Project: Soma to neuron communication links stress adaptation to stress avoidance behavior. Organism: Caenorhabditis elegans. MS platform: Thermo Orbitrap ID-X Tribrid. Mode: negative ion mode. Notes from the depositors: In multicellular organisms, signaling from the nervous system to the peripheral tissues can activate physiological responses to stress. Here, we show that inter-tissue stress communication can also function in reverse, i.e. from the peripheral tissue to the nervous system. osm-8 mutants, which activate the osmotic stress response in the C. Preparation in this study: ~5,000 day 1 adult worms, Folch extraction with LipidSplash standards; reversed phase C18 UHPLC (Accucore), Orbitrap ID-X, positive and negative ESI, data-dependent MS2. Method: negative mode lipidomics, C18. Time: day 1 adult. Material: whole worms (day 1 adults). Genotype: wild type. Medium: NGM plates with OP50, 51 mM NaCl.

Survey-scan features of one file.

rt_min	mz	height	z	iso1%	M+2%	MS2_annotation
17.35	755.6400	6.3e6	1	48	14
17.35	753.6241	9.3e5	1	52	-
17.35	708.6143	5.1e5	1	46	-	C43H82NO6-
17.37	872.6821	1.5e7	1	57	17	C49H94NO11-
17.37	772.5852	2.0e6	1	46	-
17.37	812.6603	2.0e6	1	53	15	C47H90NO9-
17.37	875.6566	1.4e6	1	51	16
17.37	527.4466	1.3e6	1	37	-
17.37	423.4204	1.2e6	1	28	-
17.37	954.6850	7.6e5	1	67	19
17.37	848.6375	6.3e5	1	49	32
17.37	768.5916	4.7e5	1	43	-
17.40	744.5910	7.6e6	1	47	12
17.40	742.5750	3.3e6	1	48	-
17.40	652.5884	6.9e5	1	37	-
17.40	826.5936	4.5e5	-	-	-
17.42	889.7000	2.5e6	1	50	16	C49H98N2O9P-
17.47	798.6008	2.2e6	1	51	12
17.47	667.5515	4.2e5	1	48	-
17.50	904.7083	1.0e6	1	61	19	C50H98NO12-
17.55	727.5725	2.9e6	1	48	10
17.55	770.6061	5.4e5	1	49	12
17.57	696.6143	4.7e6	1	45	9	C42H82NO6-
17.57	636.5931	1.3e6	1	44	10
17.57	679.5513	1.1e6	1	43	11
17.57	699.5889	1.1e6	1	41	-
17.57	921.7267	8.2e5	1	55	17
17.57	666.6040	5.4e5	-	-	-	C41H80NO5-
17.60	744.5908	4.2e6	1	44	12
17.60	826.5935	4.3e5	1	54	-
17.65	654.6039	2.6e6	1	46	10	C40H80NO5-
17.65	657.5784	4.1e5	1	46	-
17.68	728.6404	2.0e6	1	45	-	C41H83NO5 [M+CH3COO]-
17.68	731.6148	5.9e5	-	-	-
17.70	756.5903	2.7e6	1	47	12
17.70	786.6009	2.4e6	1	50	14	C44H86NO8P [M-H]-
17.70	684.6143	1.5e6	1	47	12
17.70	886.6977	1.3e6	1	63	19	C50H96NO11-
17.75	669.5782	6.0e6	1	45	11
17.75	728.6194	1.2e6	1	56	-
17.75	642.5593	1.1e6	1	46	32
17.78	666.6040	5.8e7	1	43	-	C41H80NO5-
17.78	696.6141	4.0e7	1	45	10	C42H82NO6-
17.78	636.5930	1.0e7	1	43	9
17.78	699.5885	5.4e6	1	46	12
17.78	766.5648	2.0e6	1	66	18
17.78	796.5753	1.7e6	1	60	17
17.78	606.5822	1.7e6	1	42	-	C39H76NO3-
17.78	437.4360	1.5e6	1	27	-
17.78	778.6168	1.4e6	1	49	-
17.78	672.5699	1.4e6	1	45	22
17.78	758.6293	1.2e6	1	49	14
17.78	1304.2041	9.7e5	1	83	-
17.78	1274.1933	9.7e5	1	97	-
17.78	652.5882	6.6e5	1	41	-
17.78	720.5750	6.0e5	1	48	-	C41H77F3NO5-
17.78	748.6063	5.6e5	1	48	-
17.78	750.5856	5.4e5	1	49	-
17.78	682.5986	5.1e5	1	32	-
17.78	782.6506	4.1e5	1	47	-
17.85	810.6432	1.1e6	1	49	-
17.88	728.6405	2.1e7	1	47	12	C41H83NO5 [M+CH3COO]-
17.88	668.6155	7.9e6	1	46	10	C41H82NO5-
17.88	731.6148	4.4e6	1	45	11
17.88	828.6015	1.6e6	1	63	22
17.88	693.5668	1.4e6	1	48	13
17.88	704.5959	1.3e6	1	50	31	C41H83ClNO5-
17.88	790.6557	9.1e5	1	44	-
17.88	782.6116	6.0e5	1	47	17
17.88	873.7052	4.4e5	1	53	15
17.91	886.6976	3.1e6	1	59	19
17.91	786.6008	2.2e6	1	46	15
17.91	758.6061	1.4e6	1	50	11	C43H85NO7P-
17.91	826.6755	4.7e5	1	51	-	C48H93NO9 [M-H]-
17.98	903.7158	1.7e6	1	58	20
17.98	651.6041	7.3e5	-	-	-	C40H79N2O4-
18.01	918.7240	1.2e6	1	57	20	C51H100NO12-
18.11	710.6300	2.1e7	1	48	11	C43H84NO6-
18.11	650.6086	5.0e6	1	47	11	C41H80NO4-
18.11	713.6042	3.2e6	1	45	11
18.11	680.6192	2.0e6	1	47	-	C42H82NO5-
18.11	686.5853	1.1e6	1	51	25	C41H81ClNO4-
18.11	810.5908	8.6e5	1	64	-
18.11	792.6326	8.5e5	1	45	-
18.11	772.6450	5.7e5	1	57	-
18.13	627.5565	1.9e6	1	45	-
18.16	668.6197	2.0e7	1	43	11	C41H82NO5-
18.16	681.5669	9.0e5	1	54	-
18.16	768.5805	5.1e5	-	-	-
18.16	663.5567	5.0e5	-	-	-
18.16	608.5972	4.2e5	1	44	-	C39H78NO3-
18.18	800.6165	2.2e6	1	53	13
18.18	742.6562	2.0e6	1	50	-	C44H88NO7-
18.18	671.5942	1.4e6	1	43	-
18.18	751.6448	9.2e5	1	47	-
18.21	698.6302	6.6e5	1	48	-
18.21	655.5514	4.3e5	-	-	-
18.24	794.4073	2.6e6	1	38	-
18.24	797.3820	1.0e6	1	37	-
18.24	313.0784	5.3e5	-	-	-
